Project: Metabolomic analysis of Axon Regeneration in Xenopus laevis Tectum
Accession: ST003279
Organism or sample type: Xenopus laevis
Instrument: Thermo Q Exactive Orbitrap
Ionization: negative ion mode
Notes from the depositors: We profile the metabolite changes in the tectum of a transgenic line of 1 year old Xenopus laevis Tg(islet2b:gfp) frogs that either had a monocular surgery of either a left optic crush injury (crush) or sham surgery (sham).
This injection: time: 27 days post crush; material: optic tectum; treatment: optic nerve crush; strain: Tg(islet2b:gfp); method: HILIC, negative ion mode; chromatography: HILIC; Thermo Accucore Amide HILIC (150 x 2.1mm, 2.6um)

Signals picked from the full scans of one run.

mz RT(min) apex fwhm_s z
258.9160 0.29 1.9e4 4 -
214.8796 0.29 1.7e4 6 -
148.0065 0.29 1.7e4 5 -
326.8302 0.29 1.7e4 4 -
186.1031 0.29 1.7e4 4 1
157.8703 0.29 1.6e4 4 -
191.8546 0.29 1.6e4 5 -
178.8149 0.29 1.6e4 5 -
107.9927 0.29 1.5e4 6 -
316.9481 0.29 1.5e4 5 -
142.8957 0.29 1.5e4 5 -
235.9260 0.29 1.5e4 5 -
126.8800 0.29 1.4e4 4 -
188.9326 0.29 1.4e4 5 -
166.8324 0.29 1.4e4 5 -
232.7636 0.29 1.3e4 4 -
214.1346 0.29 1.3e4 6 1
236.0869 0.29 1.3e4 5 -
159.8686 0.29 1.2e4 5 -
200.1189 0.29 1.2e4 4 -
264.9347 0.29 1.2e4 4 -
316.8012 0.29 1.2e4 4 -
230.7662 0.29 1.2e4 4 -
176.8167 0.29 1.1e4 4 -
179.9021 0.29 1.0e4 5 -
197.8894 0.29 1.0e4 6 -
173.0843 0.29 9.7e3 4 -
196.9465 0.29 9.6e3 5 -
102.9557 0.29 8.9e3 3 -
234.7616 0.29 8.8e3 4 -
384.9358 0.29 8.6e3 6 -
309.9585 0.29 8.5e3 5 -
123.9010 0.29 8.4e3 5 -
257.8194 0.29 8.4e3 4 -
335.8622 0.29 7.8e3 5 -
185.8651 0.29 7.8e3 5 -
231.9315 0.29 7.4e3 5 -
128.8771 0.29 7.0e3 6 -
325.1846 0.29 6.5e3 4 -
325.8333 0.29 6.0e3 6 -
174.8642 0.29 6.0e3 6 -
332.9221 0.29 5.8e3 5 -
381.1604 0.29 5.8e3 7 -
194.9238 0.29 5.6e3 4 -
181.8993 0.29 5.5e3 6 -
144.8940 0.29 5.5e3 8 -
168.8748 0.29 5.5e3 5 -
308.7696 0.29 5.4e3 7 -
227.7937 0.29 5.4e3 4 -
482.7895 0.29 5.3e3 4 -
186.0014 0.29 5.1e3 5 -
328.8270 0.29 5.1e3 4 -
206.0125 0.29 5.0e3 6 -
191.9284 0.29 5.0e3 4 -
306.7726 0.29 5.0e3 5 -
386.8417 0.29 4.9e3 5 -
145.9408 0.29 4.8e3 3 -
376.8128 0.29 4.8e3 5 -
452.9234 0.29 4.7e3 5 -
125.8992 0.29 4.6e3 6 -
318.7983 0.29 4.6e3 5 -
256.0496 0.29 4.6e3 5 -
159.8779 0.29 4.5e3 6 -
216.8768 0.29 4.2e3 5 -
156.0559 0.29 4.2e3 4 -
98.9056 0.29 4.2e3 9 -
118.9297 0.29 4.1e3 5 -
138.0046 0.29 4.1e3 6 -
225.8971 0.29 4.1e3 5 -
246.1249 0.29 3.8e3 5 -
255.8222 0.29 3.8e3 5 -
238.8582 0.29 3.7e3 6 -
263.1152 0.29 3.6e3 7 -
250.8841 0.29 3.5e3 6 -
118.0135 0.29 3.5e3 4 -
260.1407 0.29 3.5e3 5 -
199.8864 0.29 3.5e3 8 -
236.0960 0.29 3.4e3 5 -
100.9027 0.29 3.3e3 6 -
159.8444 0.29 3.3e3 5 -
339.2003 0.29 3.2e3 7 -
130.9567 0.29 3.1e3 6 -
108.9345 0.29 3.1e3 8 -
170.9435 0.29 3.0e3 4 -
87.7167 0.29 2.9e3 5 -
183.8477 0.29 2.8e3 5 -
310.7669 0.29 2.8e3 6 -
391.1895 0.29 2.6e3 8 -
161.8749 0.29 2.6e3 6 -
326.9037 0.29 2.5e3 4 -
338.8594 0.29 2.5e3 4 -
789.4699 0.29 2.5e3 20 -
125.8981 0.29 2.5e3 6 -
236.7587 0.29 2.2e3 6 -
197.9627 0.29 2.2e3 9 -
238.9316 0.29 2.1e3 8 -
257.9191 0.29 2.1e3 7 -
170.8325 0.29 2.1e3 7 -
383.1576 0.29 2.0e3 7 -
316.8748 0.29 1.9e3 4 -
117.0182 0.29 1.8e3 5 -
232.1090 0.29 1.7e3 5 -
110.9327 0.29 1.5e3 4 -
87.7185 0.29 1.5e3 19 -
264.1356 0.29 1.4e3 19 -
174.9554 0.29 1.4e3 10 -
173.8282 0.38 1.3e3 6 -
221.8002 0.41 2.4e4 9 -
137.0081 0.41 2.0e4 3 -
128.9585 0.41 2.0e4 3 -
421.2270 0.41 1.8e4 4 -
157.8715 0.41 1.4e4 4 -
102.9556 0.41 7.3e3 3 -
309.9586 0.41 6.3e3 6 -
264.9345 0.41 6.2e3 3 -
196.9465 0.41 6.1e3 5 -
105.9593 0.41 5.0e3 5 -
335.8621 0.41 3.7e3 3 -
472.7605 0.41 1.8e3 5 -
181.9023 0.41 1.5e3 13 -
195.8103 0.43 2.9e4 12 -
107.9927 0.43 2.1e4 5 -
191.8545 0.43 7.5e3 15 -
177.8648 0.43 7.0e3 26 -
169.8328 0.43 6.1e3 43 -
136.9088 0.43 5.8e3 5 -
98.9056 0.43 3.8e3 5 -
179.8617 0.43 3.6e3 19 -
146.8909 0.43 2.7e3 7 -
84.9499 0.43 1.9e3 5 -
246.1248 0.43 1.8e3 9 -
154.9228 0.43 1.7e3 5 -
87.7169 0.45 1.4e3 46 -
789.4460 0.47 1.7e3 5 -
159.8685 0.48 5.5e3 13 -
112.9821 0.48 3.2e3 15 -
81.9770 0.52 1.5e3 13 -
93.0067 0.55 1.1e4 7 -
118.0135 0.55 2.7e3 7 -
400.9095 0.55 2.1e3 12 -
310.7667 0.55 1.6e3 16 -
327.8307 0.55 1.6e3 13 -
316.8746 0.55 1.3e3 9 -
137.0082 0.57 3.7e4 8 -
196.9465 0.57 6.9e3 8 -
452.9231 0.57 2.7e3 18 -
171.8312 0.57 2.5e3 22 -
197.9627 0.57 2.2e3 14 -
194.8551 0.57 1.9e3 21 -
194.1029 0.61 1.7e3 17 -
91.8758 0.62 1.3e3 9 -
146.9377 0.64 3.3e4 8 -
157.8715 0.64 2.6e4 9 -
182.8961 0.64 1.7e4 8 -
157.8703 0.64 1.4e4 13 -
129.9748 0.64 1.2e4 8 -
188.9325 0.64 1.0e4 9 -
176.8167 0.64 9.9e3 7 -
316.8013 0.64 8.5e3 6 -
192.9283 0.64 7.2e3 8 -
332.9222 0.64 6.1e3 9 -
386.8415 0.64 4.9e3 5 -
178.9036 0.64 4.1e3 8 -
217.8653 0.64 3.8e3 6 -
118.9297 0.64 3.7e3 5 -
130.9566 0.64 2.9e3 7 -
383.1575 0.64 2.5e3 17 -
789.4878 0.64 2.2e3 6 -
307.7728 0.64 2.1e3 23 -
305.7757 0.64 2.0e3 19 -
145.9488 0.64 2.0e3 15 -
297.8274 0.64 1.5e3 15 -
520.9108 0.64 1.4e3 8 -
173.0843 0.71 4.9e3 16 -
91.0115 0.71 2.1e3 9 -
91.0061 0.71 1.9e3 6 -
87.7194 0.71 1.9e3 10 -
169.8344 0.73 1.8e3 28 -
107.9927 0.76 1.8e4 7 -
386.0749 0.76 5.4e3 3 -
102.9556 0.76 5.3e3 18 -
125.8992 0.76 4.0e3 6 -
228.9939 0.76 3.9e3 14 -
138.9059 0.76 3.7e3 17 -
325.1846 0.76 3.6e3 19 -
100.9038 0.76 2.8e3 10 -
208.9875 0.76 1.7e3 19 -
139.8960 0.76 1.2e3 7 -
157.8716 0.78 3.3e4 4 -
180.9724 0.78 2.9e4 5 -
148.0064 0.78 2.9e4 4 -
189.9310 0.78 2.6e4 4 -
82.9706 0.78 2.4e4 13 -
421.2270 0.78 2.3e4 8 1
248.9604 0.78 2.2e4 4 -
182.8960 0.78 2.2e4 3 -
135.9700 0.78 2.1e4 3 -
157.8703 0.78 1.9e4 4 -
336.8590 0.78 1.9e4 4 -
305.9634 0.78 1.9e4 4 -
186.1031 0.78 1.6e4 4 1
164.0040 0.78 1.6e4 4 -
307.9608 0.78 1.6e4 4 1
214.1346 0.78 1.5e4 4 1
68.9944 0.78 1.5e4 13 -
123.9010 0.78 1.4e4 4 -
178.8148 0.78 1.4e4 4 -
200.1188 0.78 1.3e4 4 -
235.9260 0.78 1.2e4 4 -
186.0013 0.78 1.2e4 5 -
258.9160 0.78 1.1e4 4 -
316.9481 0.78 1.1e4 18 -
227.7936 0.78 9.8e3 4 -
179.9021 0.78 9.7e3 4 -
192.9283 0.78 9.1e3 4 -
231.9315 0.78 7.2e3 4 -
144.8939 0.78 6.6e3 5 -
207.9182 0.78 6.3e3 4 -
335.8621 0.78 6.2e3 5 -
256.0495 0.78 5.7e3 5 -
169.8732 0.78 5.6e3 9 -
138.0046 0.78 5.4e3 4 -
145.9408 0.78 4.8e3 6 -
386.8416 0.78 4.8e3 9 -
482.7894 0.78 4.6e3 8 -
255.7707 0.78 4.5e3 7 -
318.7982 0.78 4.3e3 8 -
194.9238 0.78 4.3e3 5 -
298.9433 0.78 4.2e3 4 -
253.7727 0.78 4.0e3 10 -
328.1282 0.78 3.9e3 4 -
300.0967 0.78 3.9e3 3 -
156.0558 0.78 3.8e3 10 -
108.9345 0.78 3.7e3 6 -
152.9246 0.78 3.6e3 16 -
336.0780 0.78 3.5e3 6 -
125.8980 0.78 3.4e3 9 -
244.8067 0.78 3.3e3 7 -
178.8797 0.78 3.2e3 12 -
232.1090 0.78 3.0e3 8 -
148.9517 0.78 2.9e3 13 -
246.8051 0.78 2.9e3 5 -
126.9348 0.78 2.8e3 4 -
317.8015 0.78 2.6e3 4 -
262.9761 0.78 2.1e3 5 -
154.9228 0.78 2.1e3 15 -
236.0959 0.78 2.1e3 29 -
394.8175 0.78 1.8e3 10 -
789.4342 0.81 1.7e3 9 -
232.7637 0.87 1.7e4 5 -
230.7661 0.87 1.6e4 5 -
234.7614 0.87 1.2e4 9 -
235.9260 0.87 1.0e4 4 -
102.9556 0.87 6.7e3 4 -
87.0022 0.87 5.5e3 5 -
236.7588 0.87 3.5e3 10 -
170.9435 0.87 3.3e3 12 -
137.0082 0.88 3.8e4 4 -
128.9585 0.88 3.5e4 4 -
421.2270 0.88 3.1e4 4 -
191.8545 0.88 2.5e4 5 -
146.9377 0.88 2.5e4 4 -
189.9310 0.88 2.4e4 4 -
126.8799 0.88 1.8e4 4 -
185.8651 0.88 1.8e4 5 -
336.8590 0.88 1.7e4 4 -
326.8301 0.88 1.7e4 4 1
91.0026 0.88 1.6e4 6 -
91.0042 0.88 1.3e4 7 -
129.9748 0.88 1.2e4 6 -
174.8642 0.88 1.1e4 4 -
196.9464 0.88 1.0e4 5 -
188.8608 0.88 9.2e3 5 -
264.9347 0.88 9.0e3 6 -
188.9325 0.88 8.7e3 6 -
335.8621 0.88 8.2e3 7 -
311.1691 0.88 7.3e3 5 -
123.9010 0.88 7.2e3 6 -
384.9357 0.88 6.9e3 6 -
325.8332 0.88 5.4e3 7 -
187.0413 0.88 4.8e3 7 -
203.8439 0.88 4.5e3 7 -
161.8749 0.88 4.4e3 10 -
178.9037 0.88 4.4e3 5 -
181.8992 0.88 4.3e3 9 -
225.8971 0.88 4.3e3 10 -
257.9191 0.88 4.2e3 5 -
104.9527 0.88 3.8e3 14 -
259.8165 0.88 3.7e3 6 -
306.7725 0.88 3.4e3 4 -
296.7437 0.88 3.0e3 6 -
339.2001 0.88 3.0e3 26 -
168.8355 0.88 3.0e3 15 -
84.9499 0.88 2.4e3 10 -
267.9531 0.88 2.2e3 17 -
247.8902 0.88 2.2e3 15 -
87.7209 0.88 2.1e3 16 -
338.8592 0.88 2.0e3 15 -
789.4828 0.88 1.7e3 8 -
245.9472 0.88 1.3e3 13 -
189.8646 0.94 1.6e3 9 -
194.1029 0.94 1.2e3 7 -
180.8990 0.95 2.8e4 4 -
193.8150 0.95 1.4e4 6 -
186.0013 0.95 9.5e3 8 -
160.8378 0.95 5.9e3 4 -
82.9528 0.95 5.2e3 9 -
789.4667 0.95 2.5e3 29 -
172.8295 0.95 2.3e3 21 -
117.0182 0.95 2.2e3 28 -
90.9939 0.97 2.0e3 28 -
87.7167 1.01 2.2e3 25 -
87.7164 1.01 1.9e3 38 -
252.7777 1.01 1.2e3 12 -
68.9944 1.02 2.1e4 5 -
185.8650 1.06 2.1e4 3 -
224.8032 1.06 1.7e4 5 -
135.9700 1.06 1.6e4 5 -
316.9480 1.06 1.2e4 5 -
196.9465 1.06 8.7e3 5 -
226.8014 1.06 7.3e3 12 -
384.9357 1.06 7.3e3 5 -
259.8163 1.06 6.7e3 6 -
265.1479 1.06 5.4e3 5 -
210.8837 1.06 3.9e3 6 -
314.1125 1.06 3.9e3 22 -
326.9035 1.06 3.6e3 10 -
250.8842 1.06 3.6e3 5 -
118.9297 1.06 3.6e3 7 -
163.8462 1.06 3.4e3 7 -
452.9231 1.06 3.2e3 4 -
138.9059 1.06 3.1e3 10 -
257.9191 1.06 2.9e3 13 -
206.7888 1.06 2.7e3 9 -
404.8467 1.06 2.3e3 7 -
316.8747 1.06 2.2e3 19 -
253.8268 1.06 2.1e3 12 -
100.9036 1.06 1.9e3 12 -
280.9085 1.06 1.8e3 6 -
416.8837 1.06 1.7e3 8 -
386.8416 1.06 1.6e3 12 -
344.3611 1.06 1.4e3 7 -
188.8575 1.06 1.3e3 7 -
180.8990 1.08 3.8e4 10 -
421.2271 1.08 2.7e4 5 1
248.9605 1.08 2.7e4 5 -
146.9377 1.08 2.4e4 5 -
138.8592 1.08 2.2e4 5 -
255.8222 1.08 2.1e4 5 -
126.8800 1.08 2.1e4 5 -
193.8150 1.08 2.0e4 9 -
257.8193 1.08 2.0e4 5 -
226.9782 1.08 1.8e4 5 -
182.8961 1.08 1.6e4 5 -
157.8716 1.08 1.6e4 6 -
258.9160 1.08 1.4e4 5 -
159.8779 1.08 1.2e4 6 -
238.8581 1.08 1.2e4 4 -
128.8770 1.08 1.1e4 5 -
107.9927 1.08 1.0e4 8 -
198.8079 1.08 9.9e3 5 -
248.8871 1.08 9.8e3 8 -
235.9259 1.08 9.6e3 5 -
240.8552 1.08 9.5e3 4 -
157.8703 1.08 9.0e3 5 -
231.9315 1.08 9.0e3 7 -
264.9346 1.08 8.8e3 6 -
325.1845 1.08 8.4e3 5 -
183.8477 1.08 7.4e3 5 -
159.8686 1.08 6.9e3 5 -
168.8748 1.08 6.3e3 5 -
102.9556 1.08 6.1e3 4 -
305.9634 1.08 5.9e3 5 -
169.8732 1.08 5.7e3 5 -
332.9222 1.08 5.6e3 6 -
300.0966 1.08 5.1e3 5 -
159.8443 1.08 4.8e3 7 -
171.8703 1.08 4.7e3 5 -
143.8642 1.08 4.4e3 8 -
185.8448 1.08 4.3e3 9 -
316.8013 1.08 4.1e3 5 -
138.0046 1.08 3.8e3 5 -
145.9408 1.08 3.8e3 4 -
256.0496 1.08 3.6e3 9 -
265.8511 1.08 3.4e3 8 -
126.9040 1.08 3.3e3 13 -
298.7407 1.08 3.1e3 18 -
238.9316 1.08 2.7e3 8 -
182.9962 1.08 2.6e3 6 -
157.8622 1.08 2.6e3 10 -
267.8482 1.08 1.9e3 12 -
125.8719 1.08 1.9e3 5 -
122.9747 1.08 1.9e3 14 -
194.1028 1.08 1.9e3 5 -
381.1603 1.08 1.8e3 8 -
149.0098 1.08 1.8e3 8 -
211.8305 1.08 1.7e3 10 -
127.8687 1.08 1.3e3 5 -
321.1031 1.08 1.3e3 7 -
210.8670 1.08 1.3e3 8 -
